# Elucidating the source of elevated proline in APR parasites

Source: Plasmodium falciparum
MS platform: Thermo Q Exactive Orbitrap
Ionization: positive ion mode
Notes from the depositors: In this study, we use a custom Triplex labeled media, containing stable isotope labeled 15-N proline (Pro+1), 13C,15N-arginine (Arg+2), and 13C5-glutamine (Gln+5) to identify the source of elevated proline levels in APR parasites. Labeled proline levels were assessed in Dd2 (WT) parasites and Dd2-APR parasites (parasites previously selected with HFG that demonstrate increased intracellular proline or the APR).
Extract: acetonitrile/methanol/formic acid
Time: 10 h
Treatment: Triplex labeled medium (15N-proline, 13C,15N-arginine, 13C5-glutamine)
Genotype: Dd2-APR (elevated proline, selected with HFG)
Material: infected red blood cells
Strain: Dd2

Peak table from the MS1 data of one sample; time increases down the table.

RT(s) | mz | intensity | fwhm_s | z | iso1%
341 | 259.202 | 2.4e5 | 6 | - | -
341 | 146.981 | 1.3e6 | 14 | - | -
341 | 674.137 | 1.2e6 | 7 | 1 | 43
341 | 139.988 | 1.0e6 | 2 | - | -
341 | 328.916 | 8.0e5 | 1 | - | -
341 | 287.889 | 7.3e5 | 1 | - | -
341 | 318.887 | 6.8e5 | 1 | - | -
341 | 305.900 | 6.4e5 | 1 | - | -
341 | 131.930 | 5.9e5 | 1 | - | -
341 | 174.954 | 5.5e5 | 2 | - | -
341 | 89.507 | 4.5e5 | 2 | - | -
341 | 141.984 | 3.9e5 | 1 | - | -
341 | 205.018 | 3.8e5 | 1 | - | -
341 | 213.983 | 3.2e5 | 2 | - | -
341 | 131.975 | 3.0e5 | 1 | - | -
341 | 295.871 | 3.0e5 | 2 | - | -
341 | 347.315 | 2.4e5 | 6 | - | -
341 | 163.991 | 2.2e5 | 1 | - | -
341 | 139.964 | 2.1e5 | 3 | - | -
341 | 231.971 | 2.0e5 | 1 | - | -
341 | 203.931 | 2.0e5 | 2 | - | -
341 | 277.860 | 1.8e5 | 1 | - | -
341 | 149.941 | 1.8e5 | 2 | - | -
341 | 356.353 | 1.7e5 | 6 | - | -
341 | 264.873 | 1.7e5 | 3 | - | -
341 | 195.158 | 1.8e5 | 58 | - | -
342 | 109.522 | 2.1e5 | 2 | - | -
342 | 214.101 | 1.9e5 | 3 | - | -
342 | 284.295 | 2.3e5 | 6 | 1 | 22
342 | 330.337 | 4.6e5 | 6 | 1 | 23
342 | 372.244 | 2.2e5 | 4 | 1 | 28
342 | 734.148 | 2.5e5 | 6 | 1 | 47
342 | 697.213 | 1.8e5 | 6 | 1 | 36
343 | 388.343 | 1.2e6 | 5 | 1 | 25
343 | 111.021 | 5.8e5 | 1 | - | -
343 | 272.295 | 4.3e5 | 6 | 1 | 22
343 | 109.023 | 3.6e5 | 1 | - | -
343 | 112.018 | 2.5e5 | 3 | - | -
343 | 286.275 | 2.3e5 | 7 | 1 | 18
343 | 97.515 | 2.3e5 | 1 | - | -
